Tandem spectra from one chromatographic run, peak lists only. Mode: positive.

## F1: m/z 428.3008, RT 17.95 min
(88.1151;158)  (100.1134;127)  (102.1300;152)  (121.0684;32)  (165.0912;56)  (271.1560;218)  (299.1411;25)  (299.1558;42)  (323.9642;173)  (368.0163;92)  (383.2799;71)  (383.9917;14)  (411.2640;58)  (428.2986;999)

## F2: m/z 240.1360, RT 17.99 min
(127.0887;137)  (153.1031;45)  (195.1221;263)  (198.1186;34)  (223.1176;581)  (240.1338;999)

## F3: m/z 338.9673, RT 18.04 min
(98.9754;131)  (158.9970;74)  (159.0339;111)  (216.9862;194)  (218.9258;217)  (219.0228;195)  (219.0536;478)  (219.0867;65)  (256.1566;47)  (256.9670;694)  (279.0405;147)  (279.0693;245)  (338.9693;999)

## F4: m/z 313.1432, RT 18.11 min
(91.0538;570)  (149.0217;999)  (192.8755;133)  (205.0886;68)  (232.8569;73)

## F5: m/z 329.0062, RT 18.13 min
(80.9777;39)  (98.9847;580)  (174.9931;114)  (252.9971;424)  (268.9948;47)  (329.0042;999)

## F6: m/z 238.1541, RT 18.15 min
(84.0836;119)  (88.1157;41)  (179.0774;231)  (196.1078;121)  (238.1525;999)

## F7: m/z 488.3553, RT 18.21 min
(322.1926;60)  (359.2027;255)  (384.0268;44)  (471.3326;396)  (488.3595;999)

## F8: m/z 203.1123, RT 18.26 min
(82.9998;634)  (101.0103;461)  (101.9469;99)  (143.0154;147)  (143.0273;117)  (143.0563;999)  (161.9607;42)  (203.1128;677)

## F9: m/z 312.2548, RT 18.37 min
(57.0720;49)  (73.0301;118)  (88.1117;61)  (89.0627;306)  (121.0685;89)  (133.0871;112)  (165.0941;104)  (171.1089;85)  (183.1001;999)  (239.1492;389)  (239.1688;75)  (267.1389;212)  (295.1526;84)  (295.2021;530)  (312.2571;659)

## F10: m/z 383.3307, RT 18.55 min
(112.9233;131)  (130.9303;260)  (158.9330;67)  (159.0362;22)  (172.9753;244)  (174.9168;187)  (190.9937;73)  (202.9730;25)  (218.9447;281)  (218.9519;78)  (219.0158;130)  (234.9861;81)  (242.9788;27)  (256.9624;170)  (257.0026;396)  (260.9552;85)  (260.9730;114)  (262.9571;343)  (278.9870;295)  (296.1668;91)  (322.9565;127)  (322.9905;550)  (323.0263;174)  (339.0072;373)  (339.0403;65)  (383.3358;999)

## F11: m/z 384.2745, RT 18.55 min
(73.0288;59)  (133.0847;40)  (193.9279;96)  (217.9623;203)  (235.9754;105)  (255.1251;438)  (323.9897;432)  (384.2787;999)

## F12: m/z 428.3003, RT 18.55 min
(88.1091;16)  (88.1171;49)  (100.1259;130)  (102.1271;35)  (271.1372;29)  (271.1559;112)  (271.1686;57)  (299.1482;270)  (307.8973;152)  (428.2998;999)

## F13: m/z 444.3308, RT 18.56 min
(165.0885;62)  (175.9221;193)  (217.9679;143)  (261.9583;157)  (315.1808;473)  (340.0481;45)  (427.3018;676)  (427.3412;100)  (444.3363;999)

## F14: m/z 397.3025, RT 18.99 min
(170.9224;43)  (214.9142;60)  (214.9907;48)  (216.9489;888)  (232.9241;75)  (256.9644;999)  (273.0149;67)  (274.9084;41)  (274.9488;47)  (274.9599;41)  (276.9011;41)  (276.9308;461)  (276.9677;41)  (276.9810;41)  (277.0075;122)  (277.0338;54)  (310.2013;43)  (317.0219;160)  (336.9594;105)  (337.0113;217)  (337.0579;60)  (337.0961;82)  (338.9677;300)  (397.3068;260)

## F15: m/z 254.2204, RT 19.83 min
(73.0286;346)  (84.0821;50)  (87.0453;680)  (212.0998;79)  (219.1253;999)  (237.0997;416)  (237.1182;83)

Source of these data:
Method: QTOF positive mode
Run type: pooled QC
Study: Metabolomics Workbench ST000777 - GNPS - Metabolic Adaptations to Chronic and Acute Exercise in Overweight Adults (ATX-Study) preliminary data
MassIVE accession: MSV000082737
